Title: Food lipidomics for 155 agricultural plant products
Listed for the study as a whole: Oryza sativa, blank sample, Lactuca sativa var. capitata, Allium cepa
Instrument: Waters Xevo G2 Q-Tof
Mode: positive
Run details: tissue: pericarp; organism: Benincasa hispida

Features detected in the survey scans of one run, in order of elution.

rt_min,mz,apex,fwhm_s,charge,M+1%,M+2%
6.72,749.618,1.3e3,3,-,-,-
6.72,886.751,1.3e3,3,-,-,-
6.72,714.495,9.7e2,6,-,-,-
6.72,139.124,7.5e2,1,-,-,-
6.72,780.561,7.0e2,2,-,-,-
6.73,930.627,8.3e2,3,-,-,-
6.73,847.685,4.6e2,2,-,-,-
6.73,929.610,1.1e3,4,-,-,-
6.73,874.743,8.2e2,1,-,-,-
6.73,142.128,5.1e2,2,-,-,-
6.73,786.588,4.2e2,3,-,-,-
6.73,778.531,4.0e2,3,-,-,-
6.73,183.145,5.1e2,1,-,-,-
6.74,338.345,6.8e2,1,-,-,-
6.74,751.635,3.6e2,2,-,-,-
6.74,710.481,3.8e2,3,-,-,-
6.74,931.618,3.7e2,4,-,-,-
6.75,155.122,4.5e2,3,-,-,-
6.75,535.428,3.9e2,2,-,-,-
6.75,690.534,3.7e2,2,-,-,-
6.75,721.627,4.6e2,1,-,-,-
6.75,772.271,4.1e2,1,-,-,-
6.75,850.617,3.8e2,4,-,-,-
6.75,846.701,3.4e2,2,-,-,-
6.76,188.959,1.1e3,7,-,-,-
6.76,930.607,6.6e2,5,-,-,-
6.76,1026.808,6.1e2,1,-,-,-
6.76,887.761,4.8e2,2,-,-,-
6.76,884.707,4.0e2,4,-,-,-
6.76,137.110,3.4e2,7,-,-,-
6.76,929.594,5.3e2,2,-,-,-
6.76,910.746,3.4e2,4,-,-,-
6.76,781.569,3.4e2,8,-,-,-
6.77,870.680,8.1e2,2,-,-,-
6.77,450.353,4.6e2,3,-,-,-
6.77,907.520,3.3e2,2,-,-,-
6.77,721.653,9.2e2,2,1,40,-
6.77,427.370,5.4e2,4,-,-,-
6.77,114.091,5.0e2,2,-,-,-
6.77,716.528,3.6e2,3,-,-,-
6.77,873.573,1.2e3,3,-,-,-
6.77,1463.973,5.1e2,3,-,-,-
6.77,873.693,3.4e2,2,-,-,-
6.77,536.431,3.3e2,1,-,-,-
6.78,714.496,7.2e2,2,-,-,-
6.78,759.562,5.7e2,3,-,-,-
6.78,844.603,4.3e2,3,-,-,-
6.78,139.128,4.1e2,2,-,-,-
6.78,129.104,3.9e2,5,-,-,-
6.78,871.699,7.8e2,5,-,-,-
6.78,721.646,7.5e2,2,1,49,-
6.78,688.500,5.7e2,2,1,62,-
6.78,142.122,5.5e2,2,-,-,-
6.78,199.170,4.1e2,6,-,-,-
6.78,780.561,3.7e2,3,-,-,-
6.79,720.654,1.3e3,1,-,-,-
6.79,429.383,5.0e2,2,-,-,-
6.79,581.463,3.9e2,2,-,-,-
6.79,565.556,3.9e2,4,-,-,-
6.79,750.686,5.7e2,4,-,-,-
6.79,893.550,5.2e2,2,1,41,-
6.79,279.164,3.4e2,6,-,-,-
6.80,709.650,1.2e3,2,-,-,-
6.80,553.430,6.1e2,3,-,-,-
6.80,721.665,6.0e2,1,-,-,-
6.80,716.514,4.6e2,3,-,-,-
6.80,582.585,4.1e2,2,-,-,-
6.80,736.687,3.9e2,2,-,-,-
6.80,682.644,3.5e2,5,-,-,-
6.81,207.162,6.4e2,2,-,-,-
6.81,871.680,6.1e2,2,-,-,-
6.81,1439.993,3.7e2,3,-,-,-
6.81,690.502,1.1e3,9,-,-,-
6.81,758.568,1.0e3,4,1,32,-
6.81,535.436,7.5e2,2,-,-,-
6.81,142.126,3.7e2,4,-,-,-
6.81,1057.804,5.7e2,2,1,77,-
6.81,670.626,5.2e2,3,-,-,-
6.81,1445.936,4.1e2,1,-,-,-
6.82,712.481,1.0e3,1,-,-,-
6.82,111.091,5.6e2,3,-,-,-
6.82,691.517,4.6e2,2,-,-,-
6.82,338.340,4.5e2,5,-,-,-
6.82,870.691,9.2e2,3,-,-,-
6.82,1054.834,6.2e2,4,-,-,-
6.82,125.107,5.3e2,4,-,-,-
6.82,1440.974,4.5e2,3,-,-,-
6.82,583.579,4.5e2,1,-,-,-
6.83,479.522,4.9e2,5,-,-,-
6.83,710.687,3.7e2,2,-,-,-
6.83,188.961,9.8e2,10,-,-,-
6.83,756.550,7.8e2,7,-,-,-
6.83,580.457,7.7e2,7,-,-,-
6.83,717.661,7.7e2,1,-,-,-
6.83,575.495,5.2e2,2,-,-,-
6.83,427.385,4.9e2,5,-,-,-
6.83,1058.788,4.0e2,2,-,-,-
6.84,190.960,1.2e3,9,-,-,-
6.84,894.545,8.4e2,4,1,42,-
6.84,624.597,7.3e2,3,-,-,-
